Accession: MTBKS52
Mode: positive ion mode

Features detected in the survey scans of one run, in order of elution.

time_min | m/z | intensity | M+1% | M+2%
0.91 | 491.191 | 9.2e1 | - | -
0.92 | 527.153 | 8.9e1 | - | -
0.92 | 204.092 | 4.6e1 | - | -
0.93 | 163.066 | 1.1e2 | - | -
0.93 | 514.123 | 9.7e1 | - | -
0.93 | 152.062 | 7.1e1 | - | -
0.93 | 112.053 | 5.8e1 | - | -
0.93 | 133.064 | 4.3e1 | - | -
0.93 | 304.160 | 2.4e1 | - | -
0.94 | 738.174 | 9.2e1 | - | -
0.96 | 105.111 | 2.1e1 | - | -
0.97 | 995.061 | 5.2e1 | - | -
1.00 | 165.062 | 5.8e1 | - | -
1.00 | 174.894 | 5.8e1 | - | -
1.00 | 416.885 | 2.3e1 | - | -
1.01 | 212.854 | 4.8e1 | - | -
1.01 | 860.132 | 2.2e1 | - | -
1.02 | 495.015 | 3.3e1 | - | -
1.02 | 501.094 | 1.9e1 | - | -
1.03 | 738.118 | 1.3e1 | - | -
1.04 | 106.050 | 1.3e1 | - | -
1.05 | 599.015 | 1.8e1 | - | -
1.05 | 635.052 | 7.1e0 | - | -
1.06 | 174.900 | 4.1e1 | - | -
1.06 | 219.032 | 2.7e1 | - | -
1.07 | 102.059 | 1.9e1 | - | -
1.07 | 667.902 | 1.2e1 | - | -
1.07 | 149.056 | 8.1e0 | - | -
1.07 | 115.042 | 1.6e1 | - | -
1.10 | 543.151 | 2.0e1 | - | -
1.11 | 264.025 | 2.8e1 | - | -
1.11 | 397.044 | 2.4e1 | - | -
1.11 | 163.103 | 8.1e0 | - | -
1.12 | 116.033 | 9.3e0 | - | -
1.12 | 148.061 | 6.2e1 | - | -
1.13 | 517.011 | 4.2e1 | - | -
1.13 | 134.051 | 2.4e1 | - | -
1.13 | 205.953 | 2.3e1 | - | -
1.13 | 215.017 | 2.1e1 | - | -
1.13 | 102.052 | 2.0e1 | - | -
1.13 | 169.009 | 8.1e0 | - | -
1.13 | 124.046 | 8.1e0 | - | -
1.14 | 147.084 | 1.9e1 | - | -
1.14 | 322.975 | 1.8e1 | - | -
1.14 | 245.002 | 7.7e0 | - | -
1.15 | 115.045 | 1.4e1 | - | -
1.17 | 210.953 | 9.1e0 | - | -
1.18 | 495.028 | 2.1e1 | - | -
1.19 | 104.065 | 1.1e1 | - | -
1.19 | 101.043 | 8.1e0 | - | -
1.20 | 543.138 | 7.3e1 | - | -
1.21 | 543.126 | 7.2e1 | - | -
1.21 | 114.976 | 8.7e0 | - | -
1.22 | 147.082 | 2.8e1 | - | -
1.22 | 116.030 | 6.3e0 | - | -
1.23 | 276.126 | 5.7e1 | - | -
1.23 | 143.036 | 1.2e1 | - | -
1.23 | 106.051 | 4.2e0 | - | -
1.23 | 396.040 | 2.8e1 | - | -
1.23 | 115.039 | 1.6e1 | - | -
1.24 | 141.966 | 2.1e1 | - | -
1.24 | 179.072 | 8.1e0 | - | -
1.25 | 128.956 | 1.2e1 | - | -
1.26 | 145.056 | 1.4e1 | - | -
1.27 | 127.039 | 2.8e1 | - | -
1.27 | 149.043 | 1.2e1 | - | -
1.27 | 138.069 | 8.4e0 | - | -
1.28 | 165.056 | 2.0e1 | - | -
1.28 | 130.969 | 1.6e1 | - | -
1.28 | 105.110 | 8.4e0 | - | -
1.29 | 396.046 | 2.4e1 | - | -
1.29 | 139.030 | 1.7e1 | - | -
1.31 | 113.962 | 1.2e1 | - | -
1.31 | 163.085 | 1.2e1 | - | -
1.33 | 136.066 | 7.9e1 | - | -
1.33 | 127.041 | 2.3e1 | - | -
1.33 | 544.066 | 1.9e1 | - | -
1.33 | 116.073 | 1.3e1 | - | -
1.33 | 498.961 | 4.6e0 | - | -
1.34 | 123.048 | 4.3e1 | - | -
1.35 | 287.989 | 1.4e1 | - | -
1.35 | 111.025 | 1.3e1 | - | -
1.35 | 366.122 | 8.2e0 | - | -
1.36 | 138.066 | 1.0e1 | - | -
1.36 | 441.981 | 8.1e0 | - | -
1.38 | 111.014 | 2.3e1 | - | -
1.38 | 134.054 | 1.7e1 | - | -
1.38 | 145.938 | 5.1e0 | - | -
1.38 | 557.104 | 5.1e0 | - | -
1.39 | 114.081 | 1.3e1 | - | -
1.40 | 158.966 | 2.0e1 | - | -
1.40 | 143.043 | 2.6e1 | - | -
1.41 | 133.036 | 9.8e1 | - | -
1.43 | 123.051 | 4.8e1 | - | -
1.44 | 452.983 | 1.2e1 | - | -
1.45 | 115.042 | 1.7e1 | - | -
1.45 | 202.954 | 9.1e0 | - | -
1.46 | 182.078 | 6.1e0 | - | -
1.46 | 427.026 | 5.1e0 | - | -
1.47 | 588.061 | 1.8e1 | - | -
